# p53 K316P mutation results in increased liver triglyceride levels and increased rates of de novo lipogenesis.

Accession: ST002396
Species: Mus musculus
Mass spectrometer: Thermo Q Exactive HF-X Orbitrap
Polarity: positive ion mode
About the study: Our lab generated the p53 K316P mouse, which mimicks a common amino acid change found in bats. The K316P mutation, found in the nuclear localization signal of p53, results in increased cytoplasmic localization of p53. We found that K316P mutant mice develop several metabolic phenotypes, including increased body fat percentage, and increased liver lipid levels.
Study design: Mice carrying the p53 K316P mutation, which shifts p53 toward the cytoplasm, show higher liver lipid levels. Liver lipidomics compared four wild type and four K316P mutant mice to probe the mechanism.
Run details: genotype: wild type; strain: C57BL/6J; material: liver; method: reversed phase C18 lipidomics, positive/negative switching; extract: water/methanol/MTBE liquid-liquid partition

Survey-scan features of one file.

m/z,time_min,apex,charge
1582.0860,8.90,5.0e6,1
790.5741,8.90,3.5e6,-
1607.0851,8.90,3.0e6,-
681.4730,8.90,2.7e6,-
774.5646,8.93,2.6e7,1
842.5102,8.93,9.7e6,1
1608.1004,8.93,8.2e6,1
796.5480,8.93,5.1e6,-
282.2789,8.93,2.0e6,-
445.3675,8.93,1.6e6,-
878.5654,8.95,9.7e6,1
816.5519,8.95,3.4e6,1
767.4625,8.95,2.9e6,-
824.5798,8.95,1.7e6,-
742.5375,8.97,2.5e7,1
1510.0844,8.97,1.4e7,1
814.5344,8.97,1.1e7,1
1194.8188,8.97,9.0e6,1
536.5033,8.97,5.2e6,-
1550.0182,8.97,5.1e6,1
603.5133,8.97,4.4e6,-
798.5631,8.97,3.1e6,-
1619.0848,8.97,2.4e6,-
1637.1391,8.99,1.9e7,-
844.5240,8.99,1.2e7,1
1460.0687,8.99,7.5e6,-
1597.0281,8.99,6.7e6,-
1572.1059,8.99,4.9e6,-
1522.0835,8.99,4.7e6,-
1598.1220,9.02,3.2e7,1
1486.0859,9.02,2.7e7,1
1548.0986,9.02,1.6e7,1
1576.0362,9.02,1.3e7,1
1663.1525,9.02,9.8e6,-
881.5137,9.02,9.1e6,1
834.5296,9.02,8.3e6,-
1668.0409,9.02,5.2e6,1
218.7143,9.02,4.8e6,-
769.4760,9.02,3.9e6,-
1647.0484,9.04,1.2e7,1
1687.0759,9.04,4.1e6,1
1674.0708,9.04,3.1e6,-
859.5323,9.06,3.1e7,1
876.5582,9.06,2.7e7,1
1638.1478,9.06,1.6e7,1
1624.1356,9.06,1.4e7,1
1665.0921,9.06,1.2e7,1
313.2735,9.06,7.0e6,-
1718.0567,9.06,6.8e6,1
218.7113,9.06,6.4e6,-
885.5477,9.10,1.9e7,1
1544.0676,9.10,1.6e7,1
902.5746,9.10,1.5e7,1
1575.1198,9.10,7.2e6,-
1641.0898,9.10,4.9e6,-
1494.0542,9.13,1.5e7,1
1623.0494,9.13,1.0e7,-
907.5321,9.13,6.3e6,1
1527.0252,9.13,4.7e6,-
1535.0869,9.13,3.0e6,-
802.5348,9.15,3.0e7,1
621.4869,9.15,2.7e7,1
1518.0503,9.15,1.7e7,1
794.5083,9.15,6.6e6,-
882.6003,9.17,9.7e6,1
857.5170,9.19,8.4e6,-
844.5855,9.19,5.4e6,-
845.5898,9.19,5.0e6,-
651.5323,9.19,3.7e6,-
502.3286,9.19,3.5e6,-
1184.8421,9.19,3.0e6,-
814.5376,9.21,1.9e7,1
820.5250,9.21,1.5e7,1
835.5328,9.21,1.1e7,1
852.5581,9.21,9.1e6,-
673.5199,9.21,7.7e6,-
520.3399,9.21,4.1e6,-
1643.1034,9.21,2.9e6,-
782.9684,9.24,5.8e6,-
1597.1043,9.24,5.0e6,-
750.5070,9.26,2.6e7,1
609.4877,9.26,1.5e7,1
861.5492,9.26,6.0e6,1
1091.7644,9.26,3.3e6,-
547.4717,9.26,2.6e6,-
1532.0680,9.28,1.1e7,1
721.5851,9.28,8.3e6,1
1471.1255,9.28,8.2e6,1
745.4775,9.28,4.4e6,-
1625.0653,9.28,3.6e6,-
1556.0639,9.28,2.5e6,-
1528.0375,9.30,2.9e7,1
776.5218,9.30,2.0e7,1
790.5354,9.30,1.9e7,-
1520.0703,9.30,1.8e7,-
1478.0214,9.30,1.5e7,1
1524.1027,9.30,1.2e7,1
810.5268,9.30,1.2e7,1
816.5903,9.30,1.1e7,-
718.5369,9.30,1.1e7,1
1496.0646,9.30,9.1e6,1
1568.0554,9.30,6.4e6,1
1549.0223,9.30,6.2e6,1
1542.0357,9.30,5.4e6,1
337.2733,9.30,3.9e6,-
650.5216,9.30,3.9e6,-
858.6003,9.32,2.7e7,1
1576.1344,9.32,2.0e7,1
635.5043,9.32,1.0e7,-
736.4883,9.32,5.0e6,-
243.2876,9.32,4.9e6,-
1558.0869,9.32,4.4e6,-
1514.0190,9.32,2.9e6,-
1185.8472,9.32,2.3e6,-
1502.0213,9.35,1.3e7,1
747.5163,9.35,7.0e6,-
854.5662,9.35,6.8e6,1
816.5491,9.35,6.8e6,-
822.5990,9.35,4.5e6,-
1521.0721,9.37,1.7e7,1
1494.0525,9.37,1.1e7,-
820.5821,9.37,8.2e6,-
719.4626,9.37,4.5e6,-
1591.1478,9.39,2.6e7,1
570.5473,9.39,1.1e7,-
1544.0671,9.39,1.1e7,1
1601.1394,9.39,1.0e7,1
1584.0957,9.39,9.4e6,-
1500.1017,9.39,8.7e6,-
1570.0856,9.41,1.9e7,-
218.7086,9.48,1.6e7,-
201.7666,9.48,3.7e6,-
1639.5912,9.52,1.7e7,1
1636.6268,9.52,1.7e7,2
1624.6255,9.52,1.2e7,-
613.5189,9.52,9.5e6,-
1602.1477,9.54,2.9e7,1
1634.1138,9.54,2.5e7,1
1660.1306,9.54,1.4e7,1
1652.6036,9.54,1.1e7,-
1587.1205,9.54,8.5e6,-
780.5520,9.56,3.0e7,1
1691.1834,9.56,1.5e7,-
870.5398,9.56,1.2e7,1
1623.6188,9.56,1.2e7,2
769.4747,9.56,1.2e7,-
611.5028,9.56,9.2e6,-
762.5044,9.56,6.9e6,-
645.4839,9.56,3.1e6,-
814.5353,9.59,2.8e7,1
1625.1331,9.59,2.2e7,1
242.2841,9.59,2.2e7,-
752.5209,9.59,1.9e7,-
810.5274,9.59,1.1e7,1
884.6171,9.59,7.5e6,-
778.5372,9.61,2.1e7,1
573.4877,9.61,2.0e7,1
714.5065,9.61,2.0e7,-
1584.0999,9.61,9.5e6,-
776.5801,9.61,9.4e6,-
1512.1000,9.61,9.1e6,-
1507.0637,9.61,6.5e6,-
368.4247,9.61,6.2e6,-
1596.1006,9.63,3.0e7,1
1478.0211,9.63,2.3e7,-
1504.0393,9.63,1.8e7,1
1675.0804,9.63,1.8e7,-
911.5644,9.63,1.1e7,-
1538.1171,9.63,9.6e6,1
1480.0312,9.63,7.9e6,-
354.2791,9.65,1.2e7,-
385.2736,9.65,1.0e7,-
282.2792,9.65,4.9e6,-
1488.1018,9.67,2.0e7,1
1496.0740,9.67,7.7e6,1
1560.0967,9.67,5.6e6,-
1602.1532,9.73,1.4e7,-
218.7048,9.73,1.2e7,-
1580.0695,9.76,2.3e7,1
1511.1565,9.78,3.0e7,1
1599.1219,9.78,2.3e7,-
804.5534,9.78,2.3e7,1
790.5747,9.80,2.6e7,-
860.6140,9.80,6.9e6,-
1595.0967,9.82,2.3e7,1
780.5514,9.84,2.6e7,1
1594.0945,9.84,1.5e7,-
1578.1486,9.86,3.1e7,1
341.3049,9.88,1.4e7,-
1671.1388,9.88,9.4e6,1
496.3396,9.88,9.4e6,-
218.7017,9.90,1.4e7,-
602.5130,9.95,9.9e6,-
339.2894,9.97,1.4e7,-
1504.0374,9.97,1.2e7,-
1528.1248,9.97,1.1e7,-
330.2790,9.97,9.9e6,-
1489.0503,9.97,9.9e6,-
313.2735,9.97,9.3e6,-
762.5050,9.97,9.3e6,-
1548.0987,9.99,2.6e7,-
1574.1173,9.99,2.5e7,1
1603.0764,9.99,2.1e7,1
1531.0559,9.99,1.5e7,-
860.6155,9.99,1.4e7,-
788.5212,9.99,1.4e7,-
1602.0708,9.99,9.8e6,-
1557.0688,9.99,6.9e6,-
1630.0930,10.01,1.9e7,-
1552.0560,10.01,1.8e7,1
682.5625,10.01,1.5e7,-
1558.0838,10.01,1.4e7,1
615.4987,10.01,1.3e7,1
880.5914,10.01,1.0e7,-
632.5252,10.01,9.6e6,-
597.4881,10.01,4.0e6,-
1624.0806,10.03,2.0e7,1
832.5852,10.03,1.8e7,-
1616.1660,10.03,1.7e7,1
1591.1564,10.03,1.5e7,-
863.5645,10.03,1.3e7,1
834.5265,10.03,9.8e6,1
1515.0626,10.03,9.3e6,-
1675.1027,10.03,8.9e6,-
1700.1051,10.03,8.7e6,-
794.5615,10.03,8.7e6,-
1561.0716,10.05,7.5e6,-
730.5389,10.05,4.9e6,-
1587.0917,10.05,4.8e6,-
771.5725,10.05,3.4e6,-
374.2689,10.05,2.3e6,-
1464.0429,10.07,2.4e7,1
607.5085,10.07,1.0e7,1
1511.1779,10.07,9.8e6,1
1474.0865,10.09,3.0e7,1
1456.0390,10.09,3.0e7,1
1537.1954,10.09,2.9e7,-
774.5439,10.09,2.6e7,1
637.5189,10.09,2.4e7,1
1494.0554,10.09,2.0e7,1
1552.1519,10.09,1.7e7,-
752.6078,10.09,1.4e7,-
1562.1137,10.09,8.4e6,-
385.2738,10.09,6.9e6,-
282.2792,10.09,5.8e6,-
531.5483,10.09,4.2e6,-
665.5141,10.11,2.2e7,1
337.2739,10.11,2.1e7,1
738.5042,10.11,1.6e7,1
1490.0531,10.11,1.6e7,1
271.3126,10.11,1.5e7,-
306.2791,10.11,1.5e7,1
1520.0666,10.11,7.5e6,1
1454.0220,10.11,6.9e6,-
647.5033,10.11,3.5e6,-
1530.1508,10.13,3.0e7,1
1512.0963,10.13,2.9e7,1
1538.1091,10.13,2.2e7,1
1488.0995,10.13,1.7e7,-
886.6314,10.13,1.3e7,1
846.6011,10.13,4.1e6,-
495.5265,10.13,4.0e6,-
814.6151,10.13,3.6e6,-
818.5681,10.16,9.7e6,1
1563.1222,10.16,6.5e6,-
757.5575,10.16,4.5e6,-
1532.0639,10.18,2.6e7,1
1605.0883,10.18,1.8e7,-
653.5497,10.18,1.6e7,1
692.5605,10.18,6.7e6,-
1090.7601,10.18,5.8e6,-
850.5612,10.18,3.4e6,-
804.5520,10.18,3.1e6,-
342.3082,10.18,2.6e6,-
889.5803,10.20,3.0e7,1
906.6063,10.20,2.7e7,1
1578.1753,10.20,2.0e7,1
1655.1087,10.20,1.9e7,-
788.5445,10.20,1.3e7,-
1640.1629,10.22,9.6e6,1
1654.2111,10.22,6.4e6,1
1574.1106,10.22,6.4e6,-
650.5225,10.22,2.4e6,-
641.5497,10.24,2.7e7,1
1627.1554,10.24,1.4e7,-
1724.1825,10.24,9.7e6,-
742.5730,10.24,9.2e6,1
1624.1330,10.24,6.7e6,-
1690.1796,10.26,1.0e7,1
208.7748,10.26,6.6e6,-
840.8758,10.26,4.6e6,-
828.3951,10.26,4.2e6,-
508.5816,10.26,2.1e6,-
1616.1639,10.28,2.3e7,1
1546.1728,10.28,1.3e7,-
1588.1339,10.30,3.2e7,1
872.5581,10.30,1.2e7,1
789.5469,10.30,5.7e6,-
1598.1147,10.30,4.6e6,1
797.5093,10.30,4.5e6,-
1615.1572,10.30,3.4e6,-
1448.0501,10.32,3.3e7,1
711.5661,10.32,3.1e7,1
570.5473,10.32,3.0e7,1
1474.0651,10.32,2.4e7,1
1584.1322,10.32,2.2e7,1
1492.0705,10.32,2.0e7,1
609.5239,10.32,1.9e7,1
1466.0557,10.32,1.8e7,1
364.2612,10.32,1.7e7,-
1505.0773,10.32,1.6e7,-
1496.0805,10.32,1.2e7,-
1522.0850,10.32,1.0e7,1
1537.0630,10.32,9.6e6,-
1536.0842,10.32,9.4e6,-
266.2842,10.32,7.8e6,-
639.5339,10.32,7.3e6,-
1491.0624,10.32,6.3e6,-
886.6307,10.32,6.3e6,-
387.2893,10.32,5.8e6,-
1564.1320,10.32,5.5e6,1
591.5352,10.32,5.0e6,-
1507.0825,10.32,4.0e6,-
1525.1017,10.32,2.6e6,-
361.2737,10.34,2.5e7,1
752.5525,10.34,2.1e7,-
776.5587,10.34,2.0e7,1
780.5532,10.34,2.0e7,1
863.6349,10.34,1.9e7,1
746.5114,10.34,1.5e7,1
1534.1168,10.34,1.1e7,1
776.5202,10.34,9.2e6,-
1500.0851,10.34,8.4e6,-
1482.0849,10.34,6.6e6,1
390.2767,10.34,6.3e6,-
718.5733,10.34,5.5e6,-
1540.1345,10.34,4.9e6,-
703.5751,10.34,3.9e6,-
1091.7639,10.34,3.2e6,-
1454.8744,10.34,2.9e6,1
279.0933,10.34,2.0e6,-
495.2658,10.37,3.2e7,1
242.2841,10.37,2.8e7,-
337.2735,10.37,2.8e7,1
1343.9305,10.37,2.7e7,-
723.5107,10.37,1.8e7,-
680.4794,10.37,1.7e7,1
623.5040,10.37,1.4e7,-
858.5911,10.37,1.3e7,-
439.2033,10.37,9.6e6,-
1654.1827,10.37,8.5e6,-
368.4253,10.37,7.9e6,-
1656.1921,10.37,6.4e6,-
780.6329,10.37,5.4e6,-
776.5964,10.37,5.1e6,-
1548.0992,10.37,4.1e6,-
732.5506,10.37,4.0e6,-
1184.8380,10.37,3.2e6,-
240.2320,10.37,2.7e6,-
655.5660,10.39,3.1e7,1
838.5583,10.39,1.5e7,1
667.5290,10.39,1.4e7,1
757.5523,10.39,8.1e6,-
547.4719,10.39,7.0e6,-
826.5576,10.39,4.0e6,-
341.3049,10.39,3.2e6,-
677.5496,10.41,3.2e7,1
1626.1469,10.41,2.4e7,1
1518.1560,10.41,1.9e7,1
1516.0658,10.41,1.4e7,1
573.4880,10.41,1.4e7,-
1561.1033,10.41,9.0e6,-
1532.1683,10.41,8.7e6,-
1575.1129,10.41,8.5e6,-
1549.0967,10.41,6.4e6,-
778.5706,10.41,3.8e6,-
730.5390,10.43,8.6e6,-
589.5186,10.43,8.5e6,-
218.7022,10.49,1.2e7,-
770.6042,10.54,7.5e6,-
550.6288,10.56,1.2e7,-
818.6068,10.58,3.0e7,-
783.6372,10.58,1.9e7,1
796.5799,10.58,1.7e7,-
757.6231,10.58,1.4e7,-
824.5551,10.58,9.6e6,-
1634.2160,10.60,2.4e7,1
1584.1898,10.60,9.2e6,-
780.9239,10.62,7.5e6,-
792.3416,10.62,6.6e6,-
269.9175,10.62,5.6e6,-
524.3710,10.64,1.1e7,-
1504.1317,10.64,9.5e6,1
1529.1350,10.69,1.4e7,-
330.2791,10.71,2.4e7,1
310.3103,10.71,1.3e7,1
482.3242,10.71,6.2e6,-
869.6742,10.71,6.1e6,-
361.2738,10.71,5.7e6,-
1509.0748,10.71,3.4e6,-
